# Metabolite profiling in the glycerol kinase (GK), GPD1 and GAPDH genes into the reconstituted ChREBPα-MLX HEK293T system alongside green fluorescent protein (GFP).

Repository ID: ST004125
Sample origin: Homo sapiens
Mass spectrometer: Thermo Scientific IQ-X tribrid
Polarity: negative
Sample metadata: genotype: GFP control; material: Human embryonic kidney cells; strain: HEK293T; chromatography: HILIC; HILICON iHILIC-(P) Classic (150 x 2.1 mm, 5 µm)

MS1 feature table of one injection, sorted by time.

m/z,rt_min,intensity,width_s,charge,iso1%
325.094,6.53,6.3e4,4,-,-
73.029,6.53,5.0e4,12,-,-
369.121,6.53,4.7e4,4,-,-
191.067,6.53,3.7e4,6,-,-
354.109,6.53,3.5e4,4,-,-
148.044,6.53,3.0e4,23,-,-
116.900,6.53,2.9e4,21,-,-
284.049,6.53,2.0e4,6,-,-
206.050,6.53,1.4e4,9,-,-
324.098,6.53,1.3e4,4,-,-
341.171,6.55,7.5e4,4,-,-
222.098,6.55,6.6e4,9,-,-
229.065,6.55,5.8e4,7,-,-
362.145,6.55,3.6e4,6,-,-
281.027,6.55,2.6e4,4,-,-
250.129,6.55,2.0e4,6,-,-
131.046,6.58,1.0e5,13,-,-
211.083,6.58,3.3e4,6,-,-
203.103,6.58,2.6e4,6,-,-
160.098,6.58,2.4e4,6,-,-
228.051,6.58,2.3e4,7,-,-
399.095,6.60,1.9e5,6,1,13
177.040,6.60,1.7e5,6,-,-
197.808,6.60,1.6e5,7,-,-
195.811,6.60,1.1e5,7,-,-
199.805,6.60,8.9e4,7,-,-
398.098,6.60,5.2e4,6,-,-
271.103,6.60,4.5e4,9,1,13
71.014,6.60,4.3e4,13,-,-
95.061,6.60,2.9e4,6,-,-
139.897,6.60,2.0e4,12,-,-
166.975,6.60,1.6e4,6,-,-
159.030,6.60,1.3e4,9,-,-
273.982,6.60,1.3e4,9,-,-
141.019,6.60,1.2e4,7,-,-
149.994,6.60,1.2e4,21,-,-
218.078,6.60,1.2e4,9,-,-
76.970,6.63,2.0e5,27,-,-
211.001,6.63,1.7e5,7,-,-
250.093,6.63,1.6e5,6,1,8
164.071,6.63,9.3e4,24,1,10
261.055,6.63,8.3e4,6,-,-
216.051,6.63,8.2e4,12,-,-
159.066,6.63,7.1e4,10,1,17
111.009,6.63,6.1e4,7,-,-
163.061,6.63,4.5e4,7,-,-
164.038,6.63,3.9e4,7,-,-
219.027,6.63,3.4e4,10,-,-
236.077,6.63,3.4e4,7,-,-
236.114,6.63,2.2e4,7,-,-
206.103,6.63,1.8e4,7,-,-
217.065,6.63,1.7e4,7,-,-
132.066,6.63,1.5e4,6,-,-
151.061,6.63,1.4e4,23,-,-
110.025,6.63,1.4e4,27,-,-
98.061,6.63,1.4e4,7,-,-
101.061,6.63,1.3e4,29,-,-
290.088,6.65,1.6e5,6,1,13
145.050,6.65,6.1e4,6,-,-
170.046,6.65,4.4e4,8,-,-
354.109,6.65,3.8e4,8,-,-
470.168,6.65,3.7e4,8,-,-
96.977,6.65,2.8e4,33,-,-
156.066,6.65,2.1e4,18,-,-
127.040,6.65,1.8e4,9,-,-
172.061,6.65,1.5e4,20,-,-
205.071,6.68,2.0e5,14,-,-
355.105,6.68,1.5e5,8,1,13
498.163,6.68,6.2e4,6,-,-
445.157,6.68,4.2e4,6,-,-
143.071,6.68,3.3e4,14,-,-
144.103,6.68,2.5e4,8,-,-
279.048,6.68,1.7e4,9,-,-
497.167,6.68,1.6e4,6,-,-
233.066,6.68,1.4e4,21,-,-
320.092,6.70,1.9e5,8,1,11
235.021,6.70,1.8e5,8,1,7
140.072,6.70,1.2e5,9,1,7
230.013,6.70,7.9e4,8,-,-
281.027,6.70,3.2e4,8,-,-
202.083,6.70,2.8e4,8,-,-
201.040,6.70,2.7e4,9,-,-
279.089,6.70,2.1e4,15,-,-
279.011,6.70,1.5e4,6,-,-
259.059,6.70,1.3e4,20,-,-
199.805,6.73,1.8e5,6,-,-
321.049,6.73,8.2e4,8,1,13
132.868,6.73,6.7e4,8,-,-
253.093,6.73,5.6e4,9,1,8
134.865,6.73,5.4e4,6,-,-
201.802,6.73,3.8e4,6,-,-
369.098,6.73,3.3e4,9,-,-
136.863,6.73,2.1e4,6,-,-
127.051,6.73,1.9e4,27,-,-
411.183,6.73,1.8e4,6,-,-
234.044,6.75,1.6e5,8,1,8
200.056,6.75,1.2e5,8,1,8
175.061,6.75,1.1e5,8,1,8
161.057,6.75,8.9e4,8,-,-
174.023,6.75,6.4e4,8,-,-
409.185,6.75,6.2e4,8,-,-
140.035,6.75,4.6e4,8,-,-
289.069,6.75,3.4e4,8,-,-
248.023,6.75,2.9e4,8,-,-
191.056,6.75,2.1e4,12,-,-
170.833,6.75,2.0e4,8,-,-
259.093,6.75,1.8e4,8,-,-
217.083,6.75,1.7e4,12,-,-
472.130,6.75,1.6e4,8,-,-
168.836,6.75,1.5e4,8,-,-
199.072,6.75,1.4e4,9,-,-
172.830,6.75,1.2e4,8,-,-
173.093,6.78,1.3e5,6,-,-
267.065,6.78,8.3e4,8,1,10
116.959,6.78,5.1e4,21,-,-
166.054,6.78,4.7e4,21,-,-
208.934,6.78,4.6e4,9,-,-
275.054,6.78,3.5e4,11,-,-
172.958,6.78,3.3e4,12,-,-
327.086,6.78,2.1e4,8,-,-
210.931,6.78,1.9e4,9,-,-
358.125,6.78,1.6e4,14,-,-
205.035,6.78,1.5e4,9,-,-
176.038,6.78,1.3e4,8,-,-
231.098,6.81,1.5e5,9,1,10
115.040,6.81,6.4e4,11,-,-
223.025,6.81,2.9e4,6,-,-
117.056,6.81,2.8e4,11,-,-
140.996,6.81,2.8e4,23,-,-
318.042,6.81,2.3e4,8,-,-
194.046,6.81,2.1e4,8,-,-
206.075,6.81,1.6e4,14,-,-
330.060,6.81,1.6e4,8,-,-
194.906,6.81,1.4e4,8,-,-
291.066,6.81,1.4e4,12,-,-
193.035,6.81,1.3e4,8,-,-
99.045,6.81,1.2e4,23,-,-
161.045,6.83,1.3e5,12,1,7
275.088,6.83,8.4e4,6,-,-
399.095,6.83,6.4e4,6,-,-
203.056,6.83,5.8e4,8,-,-
486.109,6.83,5.7e4,6,-,-
129.019,6.83,5.3e4,6,-,-
265.148,6.83,5.1e4,15,1,11
162.023,6.83,3.8e4,9,-,-
264.054,6.83,3.7e4,8,-,-
206.049,6.83,3.6e4,6,-,-
281.081,6.83,3.5e4,8,-,-
443.121,6.83,3.1e4,6,-,-
229.083,6.83,2.6e4,12,-,-
170.997,6.83,2.1e4,11,-,-
377.002,6.83,1.6e4,6,-,-
238.075,6.83,1.6e4,9,-,-
214.072,6.83,1.5e4,11,-,-
187.072,6.83,1.4e4,8,-,-
292.104,6.83,1.2e4,8,-,-
382.104,6.86,8.6e4,6,-,-
369.121,6.86,3.0e4,15,-,-
319.934,6.86,2.4e4,8,-,-
470.114,6.86,2.4e4,6,-,-
275.944,6.86,1.7e4,6,-,-
407.079,6.88,1.0e5,8,1,14
258.062,6.88,1.9e4,9,-,-
271.004,6.91,5.7e4,12,-,-
81.953,6.91,4.3e4,9,-,-
572.079,6.91,3.7e4,8,-,-
304.071,6.91,3.0e4,14,-,-
245.078,6.91,2.8e4,9,-,-
335.095,6.91,2.0e4,12,-,-
164.000,6.91,1.3e4,12,-,-
125.007,6.93,1.7e5,7,-,-
106.981,6.93,4.7e4,9,-,-
537.007,6.93,2.9e4,11,-,-
263.070,6.93,1.6e4,9,-,-
196.028,6.93,1.6e4,9,-,-
111.947,6.93,1.5e4,7,-,-
787.036,6.93,1.5e4,9,-,-
662.021,6.93,1.4e4,9,-,-
418.096,6.93,1.4e4,9,-,-
374.037,6.93,1.4e4,7,-,-
503.044,6.93,1.3e4,7,-,-
286.978,6.96,8.8e4,14,-,-
125.004,6.96,7.9e4,9,-,-
307.060,6.96,7.6e4,7,1,11
241.012,6.96,5.1e4,9,-,-
503.112,6.96,3.5e4,7,1,20
364.092,6.96,3.0e4,12,-,-
521.033,6.96,1.8e4,11,-,-
366.026,6.96,1.7e4,7,-,-
288.974,6.96,1.5e4,11,-,-
124.373,6.96,1.4e4,11,-,-
306.100,6.98,1.5e5,9,1,12
72.009,6.98,1.3e5,10,-,-
245.095,6.98,7.1e4,7,-,-
378.097,6.98,6.8e4,9,-,-
324.087,6.98,1.8e4,7,-,-
305.104,7.01,4.0e4,9,-,-
321.098,7.01,3.7e4,7,-,-
250.039,7.01,2.6e4,7,-,-
118.054,7.03,1.8e5,9,1,10
322.095,7.03,1.6e5,7,1,11
382.104,7.03,1.1e5,9,-,-
267.065,7.03,7.5e4,7,1,11
129.019,7.03,6.8e4,7,-,-
399.095,7.03,5.5e4,6,-,-
159.030,7.03,4.2e4,9,-,-
508.128,7.03,3.1e4,8,-,-
118.060,7.03,2.3e4,7,-,-
299.024,7.03,2.3e4,9,-,-
297.076,7.03,2.1e4,9,-,-
234.044,7.03,1.8e4,8,-,-
188.056,7.03,1.7e4,11,-,-
281.021,7.03,1.6e4,8,-,-
156.007,7.03,1.6e4,6,-,-
221.066,7.03,1.5e4,10,-,-
247.093,7.03,1.5e4,9,-,-
383.114,7.06,8.8e4,8,1,16
250.093,7.06,5.4e4,8,-,-
413.110,7.06,4.4e4,6,-,-
328.125,7.06,2.0e4,8,-,-
431.091,7.06,1.7e4,18,-,-
202.035,7.06,1.6e4,15,-,-
279.065,7.06,1.4e4,8,-,-
245.043,7.08,1.7e5,8,-,-
397.116,7.08,1.0e5,8,1,15
263.016,7.08,5.4e4,11,1,9
247.040,7.08,5.1e4,8,-,-
188.067,7.08,3.5e4,8,-,-
427.126,7.08,3.2e4,26,1,15
145.014,7.08,2.9e4,9,-,-
396.119,7.08,2.7e4,8,-,-
219.026,7.08,2.3e4,9,-,-
287.037,7.08,2.2e4,12,-,-
209.066,7.08,2.1e4,8,-,-
194.049,7.08,1.9e4,9,-,-
232.082,7.08,1.8e4,9,-,-
193.035,7.08,1.4e4,14,-,-
220.028,7.11,1.4e5,9,-,-
202.018,7.11,1.2e5,8,1,5
200.056,7.11,1.1e5,9,1,10
120.012,7.11,5.1e4,8,-,-
243.027,7.11,4.3e4,9,-,-
86.025,7.11,3.7e4,9,-,-
204.033,7.11,3.0e4,9,-,-
186.041,7.11,2.9e4,8,-,-
316.115,7.11,2.0e4,9,-,-
265.148,7.14,9.1e4,21,1,13
166.054,7.14,3.3e4,21,-,-
376.136,7.14,2.0e4,8,-,-
123.902,7.14,2.0e4,40,-,-
430.230,7.14,1.9e4,8,-,-
436.113,7.14,1.4e4,6,-,-
153.067,7.14,1.2e4,17,-,-
366.109,7.16,1.0e5,12,-,-
267.072,7.16,8.0e4,9,1,9
237.055,7.16,7.7e4,9,-,-
547.169,7.16,3.4e4,9,1,19
311.099,7.16,3.2e4,8,-,-
283.030,7.16,2.9e4,17,-,-
215.037,7.16,2.5e4,14,-,-
361.007,7.16,1.7e4,11,-,-
263.070,7.16,1.6e4,8,-,-
229.029,7.16,1.5e4,8,-,-
141.049,7.16,1.3e4,9,-,-
185.039,7.16,1.2e4,12,-,-
209.012,7.16,1.2e4,6,-,-
432.129,7.19,1.0e5,9,1,15
217.083,7.19,5.4e4,15,-,-
305.064,7.19,3.3e4,9,-,-
403.555,7.19,2.7e4,9,2,53
578.187,7.19,2.6e4,6,-,-
269.088,7.19,2.3e4,17,-,-
278.981,7.19,2.2e4,12,-,-
194.906,7.19,1.8e4,15,-,-
458.114,7.19,1.3e4,6,-,-
202.072,7.21,7.8e4,11,1,8
85.029,7.21,6.9e4,17,-,-
259.057,7.21,6.7e4,9,-,-
348.106,7.21,6.3e4,8,-,-
495.164,7.21,5.3e4,8,1,24
310.114,7.21,4.5e4,8,-,-
180.087,7.21,3.6e4,6,-,-
95.014,7.21,2.9e4,15,-,-
181.014,7.21,2.3e4,9,-,-
808.118,7.21,2.2e4,9,-,-
379.105,7.21,2.1e4,6,-,-
125.024,7.21,2.0e4,18,-,-
615.236,7.21,1.9e4,6,-,-
494.167,7.21,1.8e4,8,-,-
222.062,7.21,1.6e4,12,-,-
94.983,7.21,1.5e4,9,-,-
416.141,7.21,1.5e4,8,-,-
594.182,7.24,8.2e4,8,1,21
275.088,7.24,7.0e4,9,-,-
424.126,7.24,3.4e4,8,-,-
474.109,7.24,1.9e4,8,-,-
473.162,7.24,1.8e4,6,-,-
324.087,7.26,6.6e4,9,-,-
117.019,7.29,1.9e5,9,-,-
249.055,7.29,1.7e5,7,-,-
573.127,7.29,1.4e5,6,-,-
73.029,7.29,1.2e5,7,-,-
256.076,7.29,1.0e5,7,1,20
151.013,7.29,7.8e4,9,-,-
114.902,7.29,7.7e4,37,-,-
145.050,7.29,5.9e4,12,-,-
303.032,7.29,5.2e4,7,-,-
192.088,7.29,5.2e4,9,-,-
249.109,7.29,5.2e4,7,-,-
270.812,7.29,5.0e4,56,-,-
248.023,7.29,5.0e4,7,-,-
89.022,7.29,4.4e4,18,-,-
272.054,7.29,3.9e4,6,-,-
71.515,7.29,3.6e4,7,-,-
268.104,7.29,3.4e4,6,-,-
172.958,7.29,3.3e4,21,-,-
71.516,7.29,3.2e4,9,-,-
189.040,7.29,3.1e4,20,-,-
203.104,7.29,2.8e4,6,-,-
170.997,7.29,2.7e4,17,-,-
116.928,7.29,2.5e4,18,-,-
192.018,7.29,2.2e4,7,-,-
344.110,7.29,2.2e4,7,-,-
302.055,7.29,2.2e4,6,-,-
295.807,7.29,2.1e4,23,-,-
305.099,7.29,2.0e4,11,-,-
103.999,7.29,1.9e4,15,-,-
449.031,7.29,1.9e4,7,-,-
83.014,7.29,1.7e4,17,-,-
94.030,7.29,1.7e4,25,-,-
242.052,7.29,1.6e4,18,-,-
309.171,7.29,1.4e4,9,-,-
559.273,7.29,1.3e4,6,-,-
184.061,7.29,1.3e4,24,-,-
272.150,7.29,1.3e4,24,-,-
280.104,7.31,2.0e5,6,-,-
79.957,7.31,1.8e5,6,-,-
146.046,7.31,1.7e5,6,-,-
308.099,7.31,1.5e5,6,-,-
87.009,7.31,1.5e5,17,-,-
134.895,7.31,1.4e5,7,-,-
180.067,7.31,1.3e5,6,-,-
126.905,7.31,1.3e5,18,-,-
191.020,7.31,1.3e5,12,-,-
249.022,7.31,1.3e5,10,-,-
218.103,7.31,1.2e5,6,-,-
165.019,7.31,1.2e5,7,-,-
134.047,7.31,1.1e5,43,-,-
266.088,7.31,9.9e4,7,-,-
80.965,7.31,9.7e4,13,-,-
282.065,7.31,9.6e4,7,-,-
160.061,7.31,9.6e4,6,-,-
250.093,7.31,9.5e4,6,-,-
121.029,7.31,9.4e4,9,-,-
165.040,7.31,8.6e4,6,-,-
237.124,7.31,8.0e4,9,-,-
132.868,7.31,7.9e4,6,-,-
95.980,7.31,7.6e4,31,-,-
72.009,7.31,7.4e4,6,-,-
369.121,7.31,7.3e4,6,-,-
275.054,7.31,7.3e4,6,-,-
75.009,7.31,7.2e4,7,-,-
385.116,7.31,7.0e4,7,-,-
175.061,7.31,6.7e4,7,-,-
116.960,7.31,6.2e4,18,-,-
248.973,7.31,5.8e4,26,-,-
347.075,7.31,5.3e4,6,-,-
91.029,7.31,5.0e4,9,-,-
134.865,7.31,4.9e4,6,-,-
137.036,7.31,4.9e4,7,-,-
149.045,7.31,4.8e4,6,-,-
305.045,7.31,4.8e4,20,-,-
111.020,7.31,4.7e4,7,-,-
119.035,7.31,4.6e4,21,-,-
190.072,7.31,4.0e4,6,-,-
203.056,7.31,3.9e4,7,-,-
247.039,7.31,3.8e4,4,-,-
111.009,7.31,3.7e4,9,-,-
140.072,7.31,3.6e4,7,-,-
103.040,7.31,3.5e4,7,-,-
119.976,7.31,3.4e4,6,-,-
208.934,7.31,3.3e4,6,-,-
211.001,7.31,3.2e4,7,-,-
320.092,7.31,3.2e4,12,-,-
277.050,7.31,3.1e4,6,-,-
126.056,7.31,3.0e4,18,-,-
205.072,7.31,2.7e4,9,-,-
106.041,7.31,2.7e4,6,-,-
325.094,7.31,2.7e4,6,-,-
136.052,7.31,2.6e4,7,-,-
368.124,7.31,2.6e4,9,-,-
131.046,7.31,2.5e4,6,-,-
192.034,7.31,2.4e4,7,-,-
93.035,7.31,2.3e4,32,-,-
136.863,7.31,2.1e4,4,-,-
96.045,7.31,2.1e4,10,-,-
201.040,7.31,2.0e4,14,-,-
133.014,7.31,2.0e4,7,-,-
83.025,7.31,2.0e4,7,-,-
112.999,7.31,2.0e4,31,-,-
